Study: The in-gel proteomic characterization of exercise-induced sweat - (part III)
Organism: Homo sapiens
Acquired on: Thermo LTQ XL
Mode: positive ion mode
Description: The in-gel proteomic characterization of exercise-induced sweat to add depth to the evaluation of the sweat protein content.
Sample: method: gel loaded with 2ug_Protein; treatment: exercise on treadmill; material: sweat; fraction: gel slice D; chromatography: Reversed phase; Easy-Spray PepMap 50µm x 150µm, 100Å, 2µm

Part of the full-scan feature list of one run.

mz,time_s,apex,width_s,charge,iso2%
579.121,763,3.8e3,90,-,-
1113.785,763,3.7e3,60,-,-
712.817,770,4.0e4,157,1,-
618.829,770,3.0e4,157,-,-
1098.752,770,2.9e4,119,-,-
848.793,770,2.5e4,142,-,-
838.837,770,2.2e4,119,1,-
816.840,770,2.1e4,112,-,-
1234.727,770,2.0e4,74,-,-
600.862,770,2.0e4,150,-,-
578.881,770,1.9e4,127,1,-
724.810,770,1.9e4,165,-,-
1092.735,770,1.7e4,97,-,-
984.769,770,1.6e4,104,-,-
482.899,770,1.5e4,165,-,-
828.834,770,1.3e4,119,-,-
723.822,770,1.2e4,119,-,-
720.830,770,1.2e4,127,-,-
1228.709,770,1.2e4,90,-,-
1114.725,770,1.2e4,149,-,-
852.810,770,1.2e4,127,-,-
1240.746,770,1.1e4,67,-,-
1020.736,770,1.0e4,112,-,-
985.824,770,1.0e4,112,-,-
451.871,770,1.0e4,257,-,-
722.848,770,1.0e4,134,-,-
428.918,770,9.9e3,165,-,-
950.794,770,8.9e3,127,-,-
488.871,770,8.6e3,202,-,-
1086.761,770,8.0e3,60,-,-
1108.708,770,7.7e3,119,-,-
736.799,770,7.5e3,52,-,-
1068.799,770,6.8e3,149,-,-
973.785,770,6.4e3,59,-,-
472.911,770,6.3e3,180,-,-
1121.798,770,6.2e3,89,-,-
911.780,770,6.0e3,89,-,-
1250.697,770,5.9e3,119,-,-
1088.792,770,5.8e3,67,-,-
486.876,770,5.6e3,119,-,-
480.902,770,5.6e3,90,-,-
833.883,770,5.1e3,104,-,-
597.845,770,4.9e3,90,-,-
694.848,770,4.7e3,75,-,-
996.757,770,4.7e3,127,-,-
426.929,770,4.7e3,127,-,-
1006.788,770,4.5e3,52,-,-
760.820,770,4.5e3,82,-,-
615.882,770,4.0e3,52,-,-
808.801,770,4.0e3,90,-,-
526.879,770,3.7e3,112,-,-
364.890,770,3.5e3,67,-,-
440.868,778,3.7e4,259,-,-
482.854,778,3.3e4,187,-,-
978.750,778,2.8e4,119,-,-
1104.769,778,2.0e4,104,1,-
509.873,778,1.6e4,211,-,-
394.904,778,1.4e4,248,-,-
638.860,778,1.3e4,90,-,-
691.831,778,1.3e4,90,-,-
678.840,778,1.3e4,89,-,-
833.824,778,1.2e4,119,-,-
989.755,778,1.2e4,104,-,-
484.851,778,1.1e4,187,-,-
595.878,778,1.1e4,248,-,-
605.839,778,1.1e4,196,-,-
846.795,778,9.2e3,105,-,-
701.884,778,9.2e3,127,-,-
932.823,778,9.2e3,90,-,-
634.802,778,9.2e3,119,-,-
952.816,778,8.9e3,104,-,-
360.914,778,8.8e3,143,-,-
960.779,778,8.5e3,75,-,-
844.892,778,8.5e3,119,-,-
714.856,778,8.2e3,127,-,-
900.734,778,7.7e3,149,-,-
1125.731,778,7.7e3,149,-,-
957.823,778,7.6e3,97,-,-
524.900,778,7.5e3,120,-,-
624.846,778,7.5e3,171,-,-
392.908,778,7.2e3,134,-,-
685.874,778,6.8e3,164,-,-
651.865,778,6.8e3,74,-,-
521.866,778,6.7e3,179,-,-
577.845,778,6.7e3,135,-,-
698.829,778,6.3e3,75,-,-
940.779,778,5.8e3,67,-,-
684.856,778,5.7e3,157,-,-
366.931,778,5.6e3,204,-,-
452.901,778,5.6e3,134,-,-
1036.708,778,5.2e3,112,-,-
602.874,778,4.8e3,75,-,-
837.818,778,4.8e3,75,-,-
525.846,778,4.6e3,75,-,-
500.824,778,4.2e3,134,-,-
561.874,785,2.5e4,150,-,-
754.804,785,2.2e4,127,-,-
680.867,785,1.9e4,157,1,-
748.787,785,1.7e4,149,-,-
425.899,785,1.6e4,180,-,-
854.811,785,1.1e4,97,-,-
988.783,785,9.6e3,104,-,-
781.823,785,9.3e3,104,-,-
364.935,785,8.1e3,339,-,-
627.822,785,8.0e3,179,-,-
642.870,785,7.9e3,149,-,-
425.946,785,7.1e3,165,-,-
546.888,785,6.8e3,149,-,-
515.890,785,6.7e3,191,-,-
845.789,785,6.6e3,112,-,-
1120.742,785,6.3e3,112,-,-
1166.666,785,6.2e3,59,-,-
820.836,785,6.1e3,67,-,-
849.847,785,5.9e3,119,-,-
1119.714,785,5.6e3,97,-,-
811.880,785,5.5e3,97,-,-
574.844,785,5.4e3,172,-,-
766.800,785,5.3e3,44,-,-
747.785,785,4.8e3,67,-,-
902.735,785,4.7e3,60,-,-
980.866,785,4.4e3,149,-,-
476.838,785,4.3e3,248,-,-
1063.843,785,4.3e3,105,-,-
1148.703,785,3.8e3,97,-,-
778.810,785,3.8e3,52,-,-
645.848,793,1.6e4,149,-,-
812.821,793,1.2e4,142,-,-
470.872,793,1.1e4,525,-,-
707.856,793,1.0e4,127,-,-
620.828,793,9.7e3,157,-,-
545.894,793,9.3e3,157,-,-
756.804,793,8.8e3,179,-,-
886.761,793,8.0e3,134,-,-
465.922,793,7.1e3,188,-,-
578.806,793,7.0e3,74,-,-
836.795,793,6.5e3,89,-,-
442.925,793,6.3e3,225,-,-
1076.755,793,6.3e3,134,-,-
825.801,793,6.2e3,180,-,-
1099.753,793,6.1e3,97,-,-
496.844,793,5.3e3,171,-,-
512.871,793,5.2e3,144,-,-
602.844,793,4.9e3,112,-,-
706.800,800,2.8e4,202,-,-
717.805,800,1.8e4,179,-,-
859.772,800,1.2e4,134,-,-
883.802,800,9.1e3,142,-,-
410.913,800,8.6e3,164,-,-
379.916,800,8.0e3,149,-,-
567.891,800,7.7e3,194,-,-
892.775,800,7.1e3,104,-,-
616.835,800,5.5e3,105,-,-
363.907,800,5.0e3,316,-,-
459.934,800,4.9e3,45,-,-
737.874,800,4.6e3,134,-,-
448.846,800,4.0e3,196,-,-
570.825,807,1.3e4,158,-,-
498.827,807,1.1e4,179,-,-
964.902,807,9.5e3,194,-,-
376.898,807,8.4e3,263,-,-
1080.748,807,8.0e3,112,-,-
807.798,807,7.9e3,226,-,-
569.824,807,7.9e3,141,-,-
709.816,807,7.6e3,157,1,48
764.759,807,7.1e3,157,-,-
881.760,807,6.7e3,52,-,-
563.914,807,6.6e3,204,-,-
576.964,807,6.5e3,121,-,-
661.820,807,6.2e3,82,-,-
875.744,807,5.9e3,119,-,-
775.805,807,5.7e3,127,-,-
546.859,807,5.6e3,67,-,-
763.798,807,5.6e3,226,-,-
979.755,807,5.5e3,104,-,-
448.911,807,5.2e3,144,-,-
729.844,807,4.2e3,242,-,-
520.852,807,3.8e3,121,-,-
611.811,807,3.6e3,82,-,-
406.936,807,3.2e3,67,-,-
671.823,815,1.3e4,149,-,-
689.828,815,1.3e4,211,-,-
628.784,815,1.1e4,194,-,-
860.784,815,1.0e4,172,-,-
770.776,815,1.0e4,127,-,-
362.852,815,8.6e3,361,-,-
705.801,815,7.2e3,157,-,-
592.817,815,4.9e3,149,-,-
1370.701,815,4.8e3,74,-,-
390.926,815,4.7e3,89,-,-
781.759,815,4.7e3,124,-,-
575.845,815,4.7e3,82,-,-
778.840,815,3.7e3,127,-,-
533.851,815,3.3e3,67,-,-
431.916,822,1.2e4,142,-,-
439.865,822,1.0e4,203,-,-
731.855,822,9.5e3,172,-,-
457.871,822,8.3e3,416,-,-
517.843,822,7.9e3,112,-,-
645.788,822,5.0e3,188,-,-
630.782,822,3.9e3,97,-,-
